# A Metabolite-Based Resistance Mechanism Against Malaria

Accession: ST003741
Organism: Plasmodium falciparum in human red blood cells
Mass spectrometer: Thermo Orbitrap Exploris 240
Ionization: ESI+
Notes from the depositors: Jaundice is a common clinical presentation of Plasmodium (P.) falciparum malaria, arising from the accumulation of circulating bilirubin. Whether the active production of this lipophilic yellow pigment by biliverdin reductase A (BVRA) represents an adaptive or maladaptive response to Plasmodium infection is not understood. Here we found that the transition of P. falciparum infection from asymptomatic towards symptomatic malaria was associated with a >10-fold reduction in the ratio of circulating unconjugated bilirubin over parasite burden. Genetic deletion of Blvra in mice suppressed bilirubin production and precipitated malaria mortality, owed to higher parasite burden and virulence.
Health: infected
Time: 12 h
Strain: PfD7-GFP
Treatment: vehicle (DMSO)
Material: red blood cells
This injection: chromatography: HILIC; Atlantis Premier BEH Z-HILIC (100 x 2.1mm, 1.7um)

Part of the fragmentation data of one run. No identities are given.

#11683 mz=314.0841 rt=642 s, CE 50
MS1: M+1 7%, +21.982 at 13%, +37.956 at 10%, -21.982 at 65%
top (> 50 %):
57.2839	70.4176	70.4541	75.7162	89.8882	116.4949	118.4336	168.5433	188.9004	224.2749

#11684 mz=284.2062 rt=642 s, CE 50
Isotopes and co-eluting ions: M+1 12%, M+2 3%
top (> 50 %):
63.4915	89.9718	267.5725

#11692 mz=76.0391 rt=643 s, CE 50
top (> 50 %):
43.6257	46.3378	54.1125	76.0390

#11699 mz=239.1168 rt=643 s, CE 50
high (20–50 %):
119.3781	162.6012	195.0786
top (> 50 %):
89.0597

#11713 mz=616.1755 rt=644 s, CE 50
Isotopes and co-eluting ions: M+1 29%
mid (5–20 %):
85.0379	333.2206	468.1033	483.1234
top (> 50 %):
497.1427	498.1495	557.1624	616.1739

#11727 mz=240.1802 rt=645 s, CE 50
top (> 50 %):
57.9885	60.5982	84.9368	115.3957

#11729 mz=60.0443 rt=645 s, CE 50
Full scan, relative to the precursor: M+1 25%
low (≤ 5 %):
42.0338
high (20–50 %):
43.0178
top (> 50 %):
60.0443

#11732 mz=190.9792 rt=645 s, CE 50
top (> 50 %):
46.7226	53.9547	55.2433	56.6628	121.8948	151.5562

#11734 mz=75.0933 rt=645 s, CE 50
top (> 50 %):
46.0648	47.0684	60.4071

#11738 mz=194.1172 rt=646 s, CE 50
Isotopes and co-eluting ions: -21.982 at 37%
mid (5–20 %):
72.0174	107.0491
high (20–50 %):
58.0650
top (> 50 %):
135.0441	194.1170

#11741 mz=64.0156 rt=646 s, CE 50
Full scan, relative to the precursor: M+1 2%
top (> 50 %):
55.4288

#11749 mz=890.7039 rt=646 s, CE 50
top (> 50 %):
1802.8148	3824.2217

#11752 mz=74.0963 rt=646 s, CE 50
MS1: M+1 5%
mid (5–20 %):
46.0650
top (> 50 %):
74.0964

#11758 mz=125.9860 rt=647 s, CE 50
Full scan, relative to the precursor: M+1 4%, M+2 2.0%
top (> 50 %):
69.0427	84.9597	86.0229	108.0443

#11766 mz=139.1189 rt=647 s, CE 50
low (≤ 5 %):
121.0396
mid (5–20 %):
70.0651	92.1102	97.0763	98.0966	111.0915
top (> 50 %):
139.1229

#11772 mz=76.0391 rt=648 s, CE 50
top (> 50 %):
64.2271	76.0393

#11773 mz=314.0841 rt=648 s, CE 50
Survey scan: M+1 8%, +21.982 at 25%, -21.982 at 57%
top (> 50 %):
128.1975	146.4463	219.0353

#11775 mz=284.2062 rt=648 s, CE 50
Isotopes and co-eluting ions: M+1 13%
top (> 50 %):
180.7509	205.0951

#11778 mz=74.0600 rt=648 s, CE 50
low (≤ 5 %):
74.0600
top (> 50 %):
46.0651

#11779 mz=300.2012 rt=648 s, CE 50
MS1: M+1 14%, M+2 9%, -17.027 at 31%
top (> 50 %):
73.0230	89.0596	156.8034	163.2077	207.1753

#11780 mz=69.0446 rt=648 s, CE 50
mid (5–20 %):
53.0352
top (> 50 %):
69.0447

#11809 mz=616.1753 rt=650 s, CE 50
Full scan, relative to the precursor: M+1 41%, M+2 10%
mid (5–20 %):
270.2399	483.1263	584.0124
top (> 50 %):
497.1407	498.1481	557.1626	616.1741

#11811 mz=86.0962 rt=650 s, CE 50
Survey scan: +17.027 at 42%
high (20–50 %):
69.0699
top (> 50 %):
86.0966

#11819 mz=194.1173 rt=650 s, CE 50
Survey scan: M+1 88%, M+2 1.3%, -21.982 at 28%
high (20–50 %):
58.0651	107.0493	194.1172
top (> 50 %):
135.0437

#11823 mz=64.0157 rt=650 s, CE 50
top (> 50 %):
64.3688

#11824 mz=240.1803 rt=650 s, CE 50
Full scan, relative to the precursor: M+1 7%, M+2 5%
top (> 50 %):
51.0239	66.9462	77.9637	83.8818	110.9557	125.1168	129.8358	148.0130	162.1296	167.9310	178.0042	181.2225	202.1418	226.1608

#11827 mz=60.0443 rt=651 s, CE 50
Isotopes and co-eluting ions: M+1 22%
low (≤ 5 %):
41.6090	42.0337
high (20–50 %):
43.0178
top (> 50 %):
60.0443

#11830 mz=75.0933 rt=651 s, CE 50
top (> 50 %):
46.0652	54.2063

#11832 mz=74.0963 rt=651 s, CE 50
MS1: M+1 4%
mid (5–20 %):
46.0651
top (> 50 %):
74.0964

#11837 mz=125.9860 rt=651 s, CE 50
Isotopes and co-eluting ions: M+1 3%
high (20–50 %):
54.3407	67.3935	108.9908	112.4743
top (> 50 %):
108.0443

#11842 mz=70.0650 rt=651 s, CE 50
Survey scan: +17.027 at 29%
mid (5–20 %):
49.5529
top (> 50 %):
70.0651

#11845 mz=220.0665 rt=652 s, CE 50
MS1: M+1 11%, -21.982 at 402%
top (> 50 %):
54.6375	61.0776	75.0458	119.8791	134.5424

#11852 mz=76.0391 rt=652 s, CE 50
high (20–50 %):
40.1914	50.8059
top (> 50 %):
76.0394

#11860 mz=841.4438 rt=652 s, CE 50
top (> 50 %):
110.0710	148.7016	156.8356	460.6144

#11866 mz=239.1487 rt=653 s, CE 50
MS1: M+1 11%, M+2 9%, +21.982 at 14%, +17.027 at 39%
high (20–50 %):
66.9080	70.0656	84.0807	88.0759	133.0834
top (> 50 %):
89.0600	131.1187

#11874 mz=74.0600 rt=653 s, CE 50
mid (5–20 %):
74.0601
top (> 50 %):
46.0651

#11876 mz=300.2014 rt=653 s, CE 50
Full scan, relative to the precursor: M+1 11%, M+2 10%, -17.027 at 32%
top (> 50 %):
55.6508	62.3837	82.8912	259.7481

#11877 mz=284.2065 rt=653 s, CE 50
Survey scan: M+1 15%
top (> 50 %):
115.1686	132.1358	158.5967	263.0754

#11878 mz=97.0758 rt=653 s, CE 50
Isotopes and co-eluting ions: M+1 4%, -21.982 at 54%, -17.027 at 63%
mid (5–20 %):
94.0501
top (> 50 %):
97.0759

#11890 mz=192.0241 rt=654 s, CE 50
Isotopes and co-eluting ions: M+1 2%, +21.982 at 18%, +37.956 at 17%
top (> 50 %):
50.0995	101.1294	155.3752

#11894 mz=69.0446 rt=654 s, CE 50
mid (5–20 %):
43.7767	43.9323	48.6069
top (> 50 %):
69.0447

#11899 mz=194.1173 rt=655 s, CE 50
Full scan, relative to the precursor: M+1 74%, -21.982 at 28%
mid (5–20 %):
187.0299
high (20–50 %):
58.0652	107.0491
top (> 50 %):
135.0439	194.1174

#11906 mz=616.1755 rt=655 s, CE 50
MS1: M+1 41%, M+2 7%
mid (5–20 %):
67.0358	202.1738
high (20–50 %):
497.1432
top (> 50 %):
498.1489	557.1639	616.1793

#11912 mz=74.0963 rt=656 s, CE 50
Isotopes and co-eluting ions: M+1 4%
mid (5–20 %):
46.0651
top (> 50 %):
74.0964

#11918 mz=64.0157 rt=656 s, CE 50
top (> 50 %):
44.0601	45.6701	47.7421	52.3820	55.6883	61.7056

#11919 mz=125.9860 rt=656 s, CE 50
top (> 50 %):
67.1841	70.3846	79.6326	110.8260	111.0254

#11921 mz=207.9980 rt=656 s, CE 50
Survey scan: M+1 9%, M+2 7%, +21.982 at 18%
top (> 50 %):
78.5443	101.0915	170.6315

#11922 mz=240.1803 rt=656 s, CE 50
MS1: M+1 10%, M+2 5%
top (> 50 %):
62.2516	62.6114	70.5473	120.7903	123.0965	125.7012

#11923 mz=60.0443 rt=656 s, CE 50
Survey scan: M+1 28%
low (≤ 5 %):
42.0338
high (20–50 %):
43.0178
top (> 50 %):
60.0443

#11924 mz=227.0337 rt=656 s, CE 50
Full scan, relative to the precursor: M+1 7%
top (> 50 %):
65.1532	73.4968	89.2983	100.2533	105.8085	111.9121	136.9037	140.0022	154.2121	177.4140

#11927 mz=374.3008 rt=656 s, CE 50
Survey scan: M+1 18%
top (> 50 %):
83.4772	105.2274	140.5821	200.0754	352.6028

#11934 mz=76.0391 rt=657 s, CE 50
top (> 50 %):
42.1011	54.7737

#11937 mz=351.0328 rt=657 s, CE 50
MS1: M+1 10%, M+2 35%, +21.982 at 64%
high (20–50 %):
157.9741	296.8401	301.2524	316.0233
top (> 50 %):
85.0283	116.9848	159.9908	315.0142

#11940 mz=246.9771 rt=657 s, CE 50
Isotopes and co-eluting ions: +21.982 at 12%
high (20–50 %):
50.0689	60.0295	76.8194
top (> 50 %):
128.9875

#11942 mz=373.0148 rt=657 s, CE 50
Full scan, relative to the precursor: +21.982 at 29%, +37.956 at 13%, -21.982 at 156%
high (20–50 %):
51.8098	139.6668	145.4260	237.5356	336.3813	348.4973
top (> 50 %):
181.9725

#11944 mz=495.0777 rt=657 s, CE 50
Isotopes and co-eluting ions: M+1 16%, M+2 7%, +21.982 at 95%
high (20–50 %):
99.0353	240.0191
top (> 50 %):
84.0445	148.0604	258.0297

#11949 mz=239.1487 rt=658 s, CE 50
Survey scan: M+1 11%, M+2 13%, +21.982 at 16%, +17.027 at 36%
high (20–50 %):
52.9950
top (> 50 %):
70.0652	89.0599	131.1181

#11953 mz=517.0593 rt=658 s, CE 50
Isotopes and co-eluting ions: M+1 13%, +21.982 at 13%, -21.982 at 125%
high (20–50 %):
136.1773	148.9039	150.9663	196.9745
top (> 50 %):
280.0116

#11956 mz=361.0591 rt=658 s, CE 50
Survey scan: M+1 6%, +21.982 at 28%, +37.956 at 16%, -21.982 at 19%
high (20–50 %):
60.9524	70.3388	82.7104	85.6192	262.0803
top (> 50 %):
214.0067

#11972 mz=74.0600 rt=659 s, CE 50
mid (5–20 %):
74.0601
top (> 50 %):
46.0651

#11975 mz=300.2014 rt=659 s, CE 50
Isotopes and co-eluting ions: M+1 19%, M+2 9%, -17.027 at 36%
top (> 50 %):
50.2558	51.7356	76.4924	77.3117	77.8486	120.8340	155.5450

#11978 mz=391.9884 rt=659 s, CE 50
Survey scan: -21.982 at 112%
top (> 50 %):
91.7872	124.9381	304.9574

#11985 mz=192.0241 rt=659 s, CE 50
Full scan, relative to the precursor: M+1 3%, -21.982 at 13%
high (20–50 %):
78.9925	119.0580	124.1340	149.0549	152.8636	173.8230	181.0074	188.1975
top (> 50 %):
49.9454	62.9818	66.0722	137.1012	152.9842	192.0225

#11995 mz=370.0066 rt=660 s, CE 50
top (> 50 %):
65.9223	89.9798	158.0426	280.0103

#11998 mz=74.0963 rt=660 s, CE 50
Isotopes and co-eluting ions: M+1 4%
mid (5–20 %):
46.0651
top (> 50 %):
74.0964

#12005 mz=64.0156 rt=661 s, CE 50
top (> 50 %):
47.2382	56.8413	59.2751

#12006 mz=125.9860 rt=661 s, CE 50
top (> 50 %):
57.7300	90.3621	108.0446

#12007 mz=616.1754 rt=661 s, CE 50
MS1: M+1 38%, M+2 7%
mid (5–20 %):
262.7186	334.9671	407.8147
high (20–50 %):
497.1469
top (> 50 %):
498.1482	557.1602	616.1756

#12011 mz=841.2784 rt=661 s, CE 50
high (20–50 %):
424.8453	554.0129
top (> 50 %):
110.0711

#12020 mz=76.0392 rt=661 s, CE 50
top (> 50 %):
45.1605	49.4609	51.8023	58.0654

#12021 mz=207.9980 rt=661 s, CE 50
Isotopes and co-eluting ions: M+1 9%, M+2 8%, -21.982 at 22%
top (> 50 %):
60.5156	79.8861	106.2119	123.3789	152.1783	200.2290

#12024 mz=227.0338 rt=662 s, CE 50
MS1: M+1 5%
top (> 50 %):
54.2998	64.5917	65.7034	132.5416	140.0027	216.7587

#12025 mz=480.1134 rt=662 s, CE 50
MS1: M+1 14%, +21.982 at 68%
top (> 50 %):
70.6019	107.4752	120.2628	320.2117	466.3104

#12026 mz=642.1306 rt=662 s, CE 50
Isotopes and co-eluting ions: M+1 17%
top (> 50 %):
97.0688	133.0560	467.7607

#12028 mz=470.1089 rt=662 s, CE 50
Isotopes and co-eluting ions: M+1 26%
top (> 50 %):
82.8631	95.2804	219.8420	264.0693	310.3625	330.6122

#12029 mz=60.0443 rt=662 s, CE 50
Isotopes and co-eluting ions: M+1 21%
low (≤ 5 %):
42.0337	56.3102
high (20–50 %):
43.0178
top (> 50 %):
60.0443

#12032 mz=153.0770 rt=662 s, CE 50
low (≤ 5 %):
153.0785
mid (5–20 %):
59.0596	135.0665
high (20–50 %):
106.0682
top (> 50 %):
88.0577

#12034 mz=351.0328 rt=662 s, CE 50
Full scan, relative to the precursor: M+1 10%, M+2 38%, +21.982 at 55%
high (20–50 %):
99.9918	115.8676	116.9842	293.0681
top (> 50 %):
157.9747	159.9907	315.0118

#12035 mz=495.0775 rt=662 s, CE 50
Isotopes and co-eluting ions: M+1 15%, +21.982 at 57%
high (20–50 %):
53.0765
top (> 50 %):
84.0443	148.0603	240.0199	258.0305

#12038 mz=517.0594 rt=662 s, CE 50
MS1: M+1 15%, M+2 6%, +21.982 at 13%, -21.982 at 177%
top (> 50 %):
86.4513	92.5251	93.4087	95.8651	122.5755	141.3219	165.6888	199.3195	280.0128	394.5635	414.6832	473.6426

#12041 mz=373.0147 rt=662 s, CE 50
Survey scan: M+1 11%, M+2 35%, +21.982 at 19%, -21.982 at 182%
top (> 50 %):
50.5939	59.6220	69.5323	107.5894	181.9725	194.7611	351.1122

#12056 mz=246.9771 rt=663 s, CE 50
top (> 50 %):
63.5300	67.3316	77.9816	79.7493	80.1262	88.5854	128.9875

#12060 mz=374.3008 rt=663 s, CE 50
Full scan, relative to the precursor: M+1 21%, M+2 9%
top (> 50 %):
51.1998	54.0294	55.5648	68.7200	83.8965	86.6961	95.8033	165.6305	338.1019

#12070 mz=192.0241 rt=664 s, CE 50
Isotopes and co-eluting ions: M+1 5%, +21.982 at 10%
top (> 50 %):
49.8380	62.9820	101.9311	112.2851	159.9417	160.5396	173.5809

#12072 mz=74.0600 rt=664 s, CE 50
low (≤ 5 %):
74.0599
top (> 50 %):
46.0651

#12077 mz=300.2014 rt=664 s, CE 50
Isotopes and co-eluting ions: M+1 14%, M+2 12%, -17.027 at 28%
top (> 50 %):
66.4009	128.6427

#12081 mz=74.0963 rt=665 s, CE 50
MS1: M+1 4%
mid (5–20 %):
46.0651
top (> 50 %):
74.0964

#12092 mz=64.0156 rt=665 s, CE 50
top (> 50 %):
42.0485	48.1535	52.3816

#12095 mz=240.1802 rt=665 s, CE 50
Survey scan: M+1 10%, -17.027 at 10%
top (> 50 %):
76.3205	94.3236	102.4110	118.0202	134.1049	172.4229	215.7246

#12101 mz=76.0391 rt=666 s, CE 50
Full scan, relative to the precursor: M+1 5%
high (20–50 %):
53.9639	64.7135	68.0077	69.1592
top (> 50 %):
76.0394

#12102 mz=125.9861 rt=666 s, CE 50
high (20–50 %):
69.0008
top (> 50 %):
108.0447
